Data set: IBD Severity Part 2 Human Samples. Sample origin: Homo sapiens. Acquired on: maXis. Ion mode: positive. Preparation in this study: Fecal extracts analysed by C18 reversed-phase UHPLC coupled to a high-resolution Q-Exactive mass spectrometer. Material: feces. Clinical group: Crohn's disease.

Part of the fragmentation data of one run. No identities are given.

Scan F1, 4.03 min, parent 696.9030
strong (>30%): 89.0622 133.0871 177.1150 481.2582
medium (5-30%): 155.0755 221.1393 239.1493 243.1202 283.1726 287.1528 305.1616 349.1880 371.2235 393.2103 437.2360 463.2637 525.2864 633.3499 652.3113 677.3575 688.3818 693.8362

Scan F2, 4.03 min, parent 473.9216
strong (>30%): 229.1573 471.9097 472.2449 473.9158
medium (5-30%): 120.0826 133.0861 168.1020 180.1040 230.1612 251.0868 261.1360 273.1018 346.1179 347.1275 355.1348 355.2592 363.1256 393.2272 427.8836 437.2351 440.7722 471.2381

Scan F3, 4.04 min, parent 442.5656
strong (>30%): 89.0614 162.0928 180.1021 217.1040 393.2107 437.2295
medium (5-30%): 111.0441 116.0698 144.0826 167.0643 168.1020 279.1742 301.1660 321.1808 338.9960 349.0244 386.1418 440.2392

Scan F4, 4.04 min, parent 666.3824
strong (>30%): 89.0607 133.0867 177.1125
medium (5-30%): 87.0461 199.0974 217.1071 221.1397 239.1505 243.1227 261.1328 287.1523 305.1586 331.1736 349.1854 393.2099 437.2365 481.2628 525.2890 569.3230 633.3375 662.8459 663.3460

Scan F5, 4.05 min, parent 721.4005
strong (>30%): 721.3901
medium (5-30%): 718.3826 718.8856 719.3848
weak (<5%): 89.0612 133.0874 177.1121 221.1415 261.1328 305.1581 349.1857 371.2287 393.2056 437.2380 459.2901 481.2652 525.2904 655.3493 656.3528 674.3201 710.3954 719.8708

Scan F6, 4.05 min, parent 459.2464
strong (>30%): 180.1020 457.2335
medium (5-30%): 111.0426 126.0928 133.1042 166.0887 185.1710 293.1860 303.1738 317.0685 323.2055 337.8235 366.8513 437.2401 457.2892

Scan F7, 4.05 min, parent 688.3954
strong (>30%): 89.0611 133.0870 177.1126 305.1564 393.2108 437.2379 655.3492 655.8472 663.3344 663.8358 685.3535
medium (5-30%): 87.0447 134.0901 155.0703 261.1335 349.1863 375.2029 481.2588 525.2924 526.2899 656.3475 688.3915

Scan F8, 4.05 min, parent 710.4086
strong (>30%): 133.0868 677.3640 677.8661 678.3658 685.3479 685.8481
medium (5-30%): 89.0603 177.1126 261.1349 287.1494 305.1598 349.1862 393.2086 437.2401 481.2622 525.2872 678.8661 686.3509 688.3591 688.8530 707.8672 708.3588

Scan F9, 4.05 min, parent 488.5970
strong (>30%): 486.5838 486.9177 488.5900
medium (5-30%): 126.0926 251.0857 261.1292 437.2354 481.2633
weak (<5%): 99.0483 173.0835 243.1295 263.1419 275.1784 287.1484 347.8516 351.1765 393.2057 409.1817 450.2343 457.2076 477.2319 486.2714

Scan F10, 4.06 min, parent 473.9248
strong (>30%): 180.1019 305.1588 437.2375 471.9099 472.2452
medium (5-30%): 83.0832 89.0609 117.0941 133.0864 137.0605 159.0912 217.1064 229.1554 272.9309 317.1417 347.1656 349.1866 393.2118 399.1652 434.2475 446.2189 463.2212

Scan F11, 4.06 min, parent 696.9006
strong (>30%): 89.0604 133.0870 177.1131 688.3786
medium (5-30%): 173.0812 175.1000 221.1395 239.1507 261.1331 269.1390 283.1737 287.1469 305.1560 327.2007 331.1758 349.1847 371.2233 393.2115 437.2355 481.2619 525.2866 688.8837

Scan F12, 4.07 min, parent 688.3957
strong (>30%): 89.0608 133.0864 177.1126 349.1861
medium (5-30%): 111.0435 137.0600 217.1081 221.1385 261.1335 262.1352 287.1471 305.1574 350.1888 393.2124 437.2352 481.2643 525.2924 569.3150 655.3502 684.8573 685.3565 688.3873

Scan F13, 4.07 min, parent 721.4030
strong (>30%): 89.0608 133.0877 177.1142 415.2560 718.3807 718.8790 719.3771
medium (5-30%): 155.0715 221.1391 239.1502 261.1326 265.1649 283.1751 327.2004 349.1878 371.2253 375.2003 393.2108 419.2280 551.3062 710.8984 719.8871

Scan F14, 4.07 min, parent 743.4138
strong (>30%): 743.4043
medium (5-30%): 740.3957 740.8960 741.3918
weak (<5%): 89.0590 133.0862 134.0907 177.1121 221.1413 243.1322 305.1572 331.1826 349.1838 393.2135 437.2335 481.2581 677.3651 678.3549 696.3342 697.3418 732.4153 741.8948

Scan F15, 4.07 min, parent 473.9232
strong (>30%): 471.9081 472.2433
medium (5-30%): 133.0850 144.0789 155.0731 159.0903 168.1020 180.1018 261.1330 305.1527 347.1596 393.2179 419.2124 435.1043 437.2357
weak (<5%): 97.0773 217.1045 262.7091 296.0991 346.2180 349.1864 350.1832

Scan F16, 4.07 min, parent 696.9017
strong (>30%): 89.0617 133.0871 177.1143
medium (5-30%): 155.0702 175.0966 219.1254 221.1363 239.1478 243.1235 261.1319 331.1808 349.1877 375.2016 393.2106 415.2521 419.2264 437.2326 481.2630 525.2887 688.3899 688.8837 695.3541

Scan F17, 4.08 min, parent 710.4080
strong (>30%): 89.0609 133.0873 177.1127 349.1872 393.2100 437.2376 481.2602 677.3669 677.8661 685.3472 685.8421 707.3613
medium (5-30%): 131.0728 175.0991 261.1309 305.1540 525.2941 569.3165 678.3615 707.8656 708.3734 710.3983

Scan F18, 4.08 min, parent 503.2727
strong (>30%): 501.2616 503.2668
medium (5-30%): 89.0605 133.0859 393.2154 437.2418 501.5973
weak (<5%): 87.0449 168.1000 180.1015 186.1379 239.1449 298.8974 349.1871 435.2136 438.2400 459.2325 471.8922 477.2320 481.2647 492.2502 500.2592

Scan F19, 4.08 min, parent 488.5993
strong (>30%): 486.5836 486.9192 488.5923
medium (5-30%): 89.0611 133.0873 180.1026 217.1087 349.1846 393.2170 437.2476 477.5692 481.2682
weak (<5%): 83.0856 126.0935 177.1150 228.1200 261.1306 303.1628 305.1593 305.1891 398.6980 486.2495

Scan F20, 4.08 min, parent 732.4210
strong (>30%): 133.0880 699.3748 699.8826 707.3605 707.8624
medium (5-30%): 89.0612 177.1121 305.1582 349.1876 437.2363 481.2612 525.2905 569.3107 700.3817 700.8757 708.3573 708.8651 710.3629 710.8588 729.3787 729.8830 732.4232

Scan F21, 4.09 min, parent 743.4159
strong (>30%): 89.0609 133.0873 177.1135 740.3909 740.8990 741.3958
medium (5-30%): 87.0454 221.1411 228.1277 287.1539 305.1551 331.1759 349.1811 371.2304 393.2094 415.2469 419.2299 459.2737 507.2796 644.0123 732.4098 741.8918

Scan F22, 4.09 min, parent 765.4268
strong (>30%): 765.4155
medium (5-30%): 133.0871 762.4053 762.9141 763.4107
weak (<5%): 89.0621 177.1174 221.1436 243.1229 261.1288 265.1644 305.1577 437.2286 569.3195 644.0089 699.3706 718.3469 718.8504 719.3592 755.4218 761.8956 763.9079

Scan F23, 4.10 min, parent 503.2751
strong (>30%): 133.0851 501.2589 501.5968
medium (5-30%): 89.0617 177.1140 180.1028 210.0888 241.1111 261.1337 303.1615 305.1531 349.1906 376.1937 393.2147 394.2053 437.2388 438.2441 470.2476 481.2635 486.5837 491.2010 492.7552

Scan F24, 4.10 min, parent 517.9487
strong (>30%): 515.9319 516.2717
medium (5-30%): 89.0608 150.0898 177.1223 180.1026 195.0595 243.1427 305.1530 349.1810 375.6698 393.2096 407.3602 437.2379 473.9112 474.2427 481.2609 484.5545 486.5743 486.9050 501.2467 503.2576

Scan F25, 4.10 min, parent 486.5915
strong (>30%): 89.0604 133.0875 177.1120 180.1028 217.1045 349.1818 393.2088 437.2299 481.2598 484.3013
medium (5-30%): 120.0823 156.0738 181.1026 261.1282 262.1263 305.1893 345.1470 348.1765 415.1967 438.2401 470.7486 482.2698

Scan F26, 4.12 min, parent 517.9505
strong (>30%): 89.0615 133.0864 515.9354 516.2704 517.9434
medium (5-30%): 116.0743 151.0941 166.0898 177.1107 180.1008 195.1266 261.1321 272.1800 287.1539 305.1606 327.1691 393.2072 437.2319 481.2627 482.2645 515.1851 515.2715

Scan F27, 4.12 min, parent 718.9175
strong (>30%): 89.0600 133.0865 177.1126
medium (5-30%): 134.0915 137.0590 195.1222 199.0978 219.1243 221.1403 239.1480 265.1646 283.1782 287.1499 305.1549 327.2045 331.1786 371.2301 393.2136 415.2509 419.2243 507.2815 710.3934

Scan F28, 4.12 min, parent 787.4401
strong (>30%): 787.4288
medium (5-30%): 89.0619 133.0883 177.1150 393.2094 784.4169 784.9250 785.4205
weak (<5%): 239.1458 261.1305 293.1843 349.1796 438.2364 622.0259 721.3909 721.8817 740.3642 774.0110 776.4373 776.9322 782.5452 785.9393

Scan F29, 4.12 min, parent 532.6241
strong (>30%): 89.0608 530.6096 530.9436
medium (5-30%): 133.0887 144.0780 177.1145 195.1235 252.1354 261.1441 305.1586 349.1929 381.1610 393.2074 394.2126 437.2359 481.2671 488.5893 488.9266 489.2707 501.2380 501.5714 525.2891

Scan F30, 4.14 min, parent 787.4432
strong (>30%): 89.0616 131.0731 133.0876 177.1142 784.4163 784.9154 785.4252
medium (5-30%): 117.0924 239.1488 265.1652 283.1502 287.1504 305.1589 349.1906 372.2342 375.1969 415.2519 459.2938 463.2531 481.2660 622.0409 785.9224

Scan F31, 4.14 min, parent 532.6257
strong (>30%): 530.6118 532.6188
medium (5-30%): 89.0592 133.0855 177.1159 349.1853 393.2151 437.2369 481.2609 501.2407 509.2638 525.2861 530.9478
weak (<5%): 126.0921 166.0909 283.1782 303.1696 305.1593 482.2598 521.2355 521.5902 530.2510

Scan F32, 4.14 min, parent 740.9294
strong (>30%): 89.0603 133.0871 177.1118
medium (5-30%): 113.0614 131.0718 157.0870 219.1236 221.1440 239.1528 265.1681 283.1772 331.1766 353.2183 371.2281 375.2006 419.2347 437.2305 463.2569 507.2737 525.2859 732.4103 739.3495

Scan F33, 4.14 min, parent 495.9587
strong (>30%): 89.0605 133.0862 177.1127
medium (5-30%): 73.0302 81.0349 84.0812 87.0448 113.0622 134.0870 180.1009 199.0973 243.1229 260.1136 305.1604 305.1916 331.1795 349.1798 393.2105 437.2360 438.2353 481.2636 493.2640

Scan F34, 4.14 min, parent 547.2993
strong (>30%): 180.1019 545.2869 545.6212
medium (5-30%): 87.0466 89.0613 131.0711 133.0857 144.0783 169.1035 255.1331 261.1344 305.1558 393.2095 402.1489 437.2447 481.2634 503.2600 503.5996 515.9167 521.6124 528.5859 532.2692

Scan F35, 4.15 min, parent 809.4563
strong (>30%): 133.0850 177.1122 180.1022 221.1406 325.1162 327.2044 331.1760 419.2353 437.2299 806.4366 806.9236 807.4401
medium (5-30%): 349.1744 393.2119 415.2570 479.2370 495.2742 667.1358 709.1709 743.4108 762.3777 762.8779

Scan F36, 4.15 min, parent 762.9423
strong (>30%): 89.0610 133.0865 177.1130 221.1400 287.1550 754.4230 754.9318
medium (5-30%): 178.1177 195.1223 199.0997 239.1522 327.1980 353.1863 371.2258 415.2550 419.2305 437.2433 463.2489 482.2624 525.2832 745.4247 761.4005

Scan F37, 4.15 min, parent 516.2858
strong (>30%): 89.0597 133.0858 393.2137 437.2346 481.2616
medium (5-30%): 83.0878 87.0441 99.0449 126.0935 155.0743 177.1126 180.1054 188.0994 217.1038 219.0844 221.1396 261.1351 305.1570 349.1841 503.2351

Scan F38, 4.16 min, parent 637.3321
strong (>30%): 343.1664 344.1737
medium (5-30%): 345.1776 469.2587 512.2368
weak (<5%): 271.1451 346.1819 468.2487 470.2654 513.2403

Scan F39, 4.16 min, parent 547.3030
strong (>30%): 89.0622 133.0879 481.2637 525.2868 545.2827 545.6196
medium (5-30%): 116.0696 144.0748 177.1137 180.1021 229.1546 261.1364 293.1835 305.1568 309.6672 319.1899 349.1838 393.2066 424.1557 437.2332 532.2725 545.6965

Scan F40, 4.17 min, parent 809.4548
strong (>30%): 809.4450
medium (5-30%): 133.0869 415.2515 806.4259 806.9173 806.9557 807.4424
weak (<5%): 89.0601 187.1112 331.1824 375.2004 419.2260 455.2857 503.2545 508.2095 508.2946 611.9992 622.0117 798.4539 805.3897 806.2969 807.9309

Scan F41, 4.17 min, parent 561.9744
strong (>30%): 559.9624 560.3013 561.9672
medium (5-30%): 89.0601 129.1038 133.0878 177.1111 180.1011 267.1463 349.1840 350.1895 437.2366 481.2646 492.2546 518.2762 530.5872 539.7505 559.2914 559.3209
weak (<5%): 249.1154 528.9061 559.6049

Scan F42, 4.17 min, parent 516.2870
strong (>30%): 89.0610 131.0698 133.0884 177.1111 180.1033 305.1587 393.2138 437.2376 481.2592
medium (5-30%): 80.0548 84.0820 87.0456 134.0924 166.0902 217.1055 225.1253 261.1263 345.1413 349.1931 392.1665 438.2404 514.2582

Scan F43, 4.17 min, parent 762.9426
strong (>30%): 89.0608 133.0863 177.1130
medium (5-30%): 95.0487 261.1285 283.1769 287.1512 305.1860 309.1921 327.2043 331.1718 353.2169 371.2305 415.2558 419.2338 459.2880 481.2660 525.2871 551.3029 644.0111 754.4224 754.9279

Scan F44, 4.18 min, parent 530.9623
strong (>30%): 89.0607 133.0881 305.1591 393.2113 437.2379 481.2670 510.2874 525.2871
medium (5-30%): 87.0450 134.0933 137.0611 144.0793 166.0857 177.1109 180.1030 217.1080 287.1531 349.1861 350.1860 479.2545 526.3040 529.2610

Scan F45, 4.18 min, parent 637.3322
strong (>30%): 344.1732 637.3234
medium (5-30%): 343.1662 345.1768 469.2550 470.2610 512.2421
weak (<5%): 70.0673 89.0617 177.1109 180.1008 300.1237 305.1563 313.1523 346.1808 366.8817 387.1527 437.2501 511.2326 514.2443 602.0279 635.3035

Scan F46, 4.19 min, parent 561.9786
strong (>30%): 89.0612 133.0852 180.1039 481.2598 559.9595 560.2981
medium (5-30%): 84.0832 177.1120 243.1228 289.1483 305.1594 393.2086 437.2337 483.8664 517.9405 518.2699 525.2932 527.2991 530.5877 559.3461 559.6127 560.1470

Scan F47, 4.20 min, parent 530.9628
strong (>30%): 89.0603 133.0877 180.1023 349.1861 393.2090 437.2370 481.2631 525.2891
medium (5-30%): 87.0450 111.0438 144.0767 168.0989 239.1139 257.1070 287.1449 305.1553 309.1564 389.0905 407.8659 510.2870 516.2705 528.0328

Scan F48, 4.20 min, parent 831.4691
strong (>30%): 831.4576
medium (5-30%): 89.0601 133.0877 177.1102 353.2164 820.4650 820.9705 828.4480 828.9505 829.0673 829.4509
weak (<5%): 181.0902 209.0740 262.1384 309.1920 437.2368

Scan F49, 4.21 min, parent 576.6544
strong (>30%): 133.0883 305.1588 481.2638 573.2867 574.6368 574.9729
medium (5-30%): 89.0649 166.0876 180.1019 215.1383 283.1783 284.1561 303.1686 419.2261 422.2273 437.2335 439.2376 504.6602 525.2859 552.6096 569.3179 574.2956

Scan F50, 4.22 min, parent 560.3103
strong (>30%): 89.0589 133.0879 177.1128 180.1022 393.2100 481.2631
medium (5-30%): 87.0438 109.0301 111.0472 144.0785 287.1537 305.1626 349.1807 360.2072 437.2346 438.2470 459.2117 463.2552 482.2626 525.2858 558.2926 558.3441

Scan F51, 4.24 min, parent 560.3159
strong (>30%): 89.0609 133.0863 177.1136 180.1033 393.2097 481.2612 525.2953
medium (5-30%): 86.0997 168.1043 243.1264 261.1320 305.1576 305.1877 421.8864 437.2376 438.1924 473.1339 540.2876 543.2679 557.3026 557.3515 558.1520

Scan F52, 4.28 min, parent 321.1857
strong (>30%): 108.0818 136.0757 150.0920 168.1027
medium (5-30%): 83.0861 109.0852 122.0978 126.0920 137.0807 148.0757 151.0968 178.0887 196.0978 275.1738
weak (<5%): 93.0646 95.0519 132.0842 134.0991 149.1125 182.9373 224.8684

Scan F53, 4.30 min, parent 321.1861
strong (>30%): 108.0815 136.0762 150.0928
medium (5-30%): 83.0871 109.0823 126.0910 151.0975 168.1017 178.0878 179.0912 190.0955
weak (<5%): 67.0554 131.0068 132.0818 148.8743 196.0969 225.1465

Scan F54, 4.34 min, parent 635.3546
strong (>30%): 133.0874 180.1066 229.1543 305.1853 362.2083 510.2301 511.2270 569.3102 633.3371
medium (5-30%): 82.0652 89.0614 210.1134 226.9520 355.1673 393.2058 475.1761 512.2269 512.2727 525.2954 613.3414 632.8585 633.2869

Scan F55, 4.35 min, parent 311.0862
strong (>30%): 92.0505 108.0450 156.0781
medium (5-30%): 65.0399 93.0549 109.0490 141.0543 154.0622 156.0127 157.0806 173.0590 218.0242 245.1041
weak (<5%): 80.0512 99.0553 110.0365 110.0606 124.0524 127.0514 155.0687 157.0493 230.0808

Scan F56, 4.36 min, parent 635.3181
strong (>30%): 510.2256
medium (5-30%): 89.0597 180.1032 301.1548 333.0606 333.0910 343.1287 459.0976 511.2273
weak (<5%): 126.0885 159.0921 229.1527 391.6812 438.3128 459.0319 470.7709 481.2571 533.7905 575.2121 586.2991

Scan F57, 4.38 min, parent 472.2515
strong (>30%): 180.1035
medium (5-30%): 124.0756 138.0954 181.1087 303.1726 345.1430 347.1599
weak (<5%): 83.0919 156.0747 166.0858 168.0629 272.1576 287.1371 293.1891 304.1733 305.1500 333.1126 346.1521 348.1543 408.8226 470.3208

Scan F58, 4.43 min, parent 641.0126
strong (>30%): 514.2300 639.3115
medium (5-30%): 70.0649 180.1042 295.1671 305.1866 504.0522 515.2345 595.3417 596.3401 602.0192 609.3267 625.3159 633.3077 633.8171 637.3058 638.3094
weak (<5%): 389.1522 470.2674 508.2025 617.3218 638.2628

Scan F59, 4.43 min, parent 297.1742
strong (>30%): 83.0872 126.0907 152.0723 166.0873 213.1390 285.1613
medium (5-30%): 124.0767 127.0958 134.0910 148.0757 160.0754 167.0882 176.9398 178.0897 180.1042 181.1073 188.1109 211.1200 232.9312 244.0545 271.1454 272.1508

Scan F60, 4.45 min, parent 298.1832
strong (>30%): 83.0859 126.0925 166.0882 180.1034 285.1603
medium (5-30%): 108.0813 122.0970 124.0756 125.0831 134.0945 152.0706 164.0704 165.0853 167.0949 182.0856 212.1303 213.1399 236.0533 241.1734 272.1512 273.1680 286.1623

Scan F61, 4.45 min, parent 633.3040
strong (>30%): 401.1354 508.2127 509.2143 633.2957
medium (5-30%): 126.0936 180.1026 383.1299 402.1425 471.2693 512.2031 526.2209 527.2335 595.3495 596.3448
weak (<5%): 210.0996 384.1328 403.1511 470.2650 508.2710 510.2177 549.2428 631.2861

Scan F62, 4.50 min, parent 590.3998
strong (>30%): 345.1817 466.2335 470.2628
medium (5-30%): 72.0824 129.1022 180.1011 185.1715 213.1641 219.1491 231.1521 247.1398 299.1407 300.1424 312.2324 343.1646 344.1767 378.2370 465.2207 467.2392 468.1678 469.2475
weak (<5%): 499.5936

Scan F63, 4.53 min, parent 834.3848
strong (>30%): 180.1030
medium (5-30%): 181.1066 305.1869 306.1890 530.1943 531.2000
weak (<5%): 303.1703 532.1920
